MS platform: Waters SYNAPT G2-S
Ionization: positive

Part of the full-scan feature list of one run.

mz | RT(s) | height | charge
873.604 | 830 | 6.1e2 | -
949.682 | 830 | 5.6e2 | -
297.215 | 830 | 5.6e2 | -
772.612 | 830 | 5.6e2 | -
241.118 | 830 | 5.4e2 | -
939.645 | 830 | 5.2e2 | -
441.317 | 830 | 5.2e2 | -
110.071 | 833 | 2.6e3 | -
122.071 | 833 | 2.2e3 | -
192.123 | 833 | 2.2e3 | -
155.129 | 833 | 2.1e3 | -
177.113 | 833 | 1.7e3 | -
190.108 | 833 | 1.6e3 | -
167.129 | 833 | 1.4e3 | -
152.118 | 833 | 1.3e3 | -
191.128 | 833 | 1.0e3 | -
217.119 | 833 | 9.3e2 | -
219.134 | 833 | 8.6e2 | -
181.144 | 833 | 8.4e2 | -
169.144 | 833 | 7.8e2 | -
649.444 | 833 | 7.5e2 | -
173.081 | 833 | 7.2e2 | -
955.672 | 833 | 6.8e2 | -
214.107 | 833 | 6.6e2 | -
70.065 | 833 | 6.3e2 | -
785.556 | 833 | 6.2e2 | -
83.060 | 833 | 6.1e2 | -
983.697 | 833 | 5.2e2 | -
685.506 | 833 | 5.0e2 | -
151.097 | 835 | 4.1e3 | -
189.112 | 835 | 9.5e2 | -
895.643 | 835 | 8.3e2 | -
216.123 | 835 | 7.7e2 | -
166.133 | 835 | 6.9e2 | -
949.705 | 835 | 6.9e2 | -
135.066 | 835 | 6.7e2 | -
777.553 | 835 | 5.8e2 | -
187.097 | 835 | 5.7e2 | -
800.579 | 835 | 5.7e2 | -
793.633 | 835 | 5.6e2 | -
756.622 | 835 | 5.2e2 | -
997.676 | 835 | 5.1e2 | -
692.494 | 835 | 5.1e2 | -
689.527 | 835 | 5.0e2 | -
798.594 | 835 | 4.8e2 | -
861.611 | 837 | 1.4e3 | -
148.086 | 837 | 1.3e3 | -
175.097 | 837 | 1.3e3 | -
188.092 | 837 | 1.1e3 | -
801.561 | 837 | 1.1e3 | -
161.081 | 837 | 1.0e3 | -
206.139 | 837 | 9.8e2 | -
667.523 | 837 | 8.5e2 | -
675.512 | 837 | 8.4e2 | -
164.093 | 837 | 8.1e2 | -
773.546 | 837 | 7.4e2 | -
229.118 | 837 | 7.3e2 | -
531.401 | 837 | 7.3e2 | -
883.693 | 837 | 7.3e2 | -
367.333 | 837 | 6.8e2 | -
931.656 | 837 | 6.4e2 | -
85.076 | 837 | 6.2e2 | -
479.370 | 837 | 6.2e2 | -
769.530 | 837 | 5.4e2 | -
954.739 | 837 | 5.2e2 | -
193.106 | 837 | 5.0e2 | -
973.712 | 837 | 4.8e2 | -
993.725 | 837 | 4.8e2 | -
138.102 | 839 | 3.0e3 | -
136.087 | 839 | 2.6e3 | -
605.542 | 839 | 2.5e3 | -
137.082 | 839 | 1.5e3 | -
179.128 | 839 | 1.5e3 | -
724.603 | 839 | 1.4e3 | -
752.582 | 839 | 1.3e3 | 1
204.123 | 839 | 1.2e3 | -
589.477 | 839 | 9.4e2 | -
384.331 | 839 | 9.2e2 | -
799.594 | 839 | 8.8e2 | -
202.108 | 839 | 8.7e2 | -
264.267 | 839 | 8.7e2 | -
123.091 | 839 | 8.5e2 | -
113.107 | 839 | 7.0e2 | -
231.134 | 839 | 6.9e2 | -
820.657 | 839 | 6.6e2 | -
245.151 | 839 | 6.0e2 | -
971.707 | 839 | 5.2e2 | -
973.679 | 839 | 5.1e2 | -
843.700 | 839 | 4.8e2 | -
633.633 | 841 | 1.1e4 | 1
603.530 | 841 | 1.1e4 | -
111.091 | 841 | 4.0e3 | -
579.523 | 841 | 3.8e3 | -
340.291 | 841 | 2.2e3 | -
607.561 | 841 | 2.2e3 | -
467.370 | 841 | 1.5e3 | -
926.700 | 841 | 1.3e3 | -
815.574 | 841 | 1.1e3 | -
705.570 | 841 | 9.7e2 | -
841.597 | 841 | 9.5e2 | -
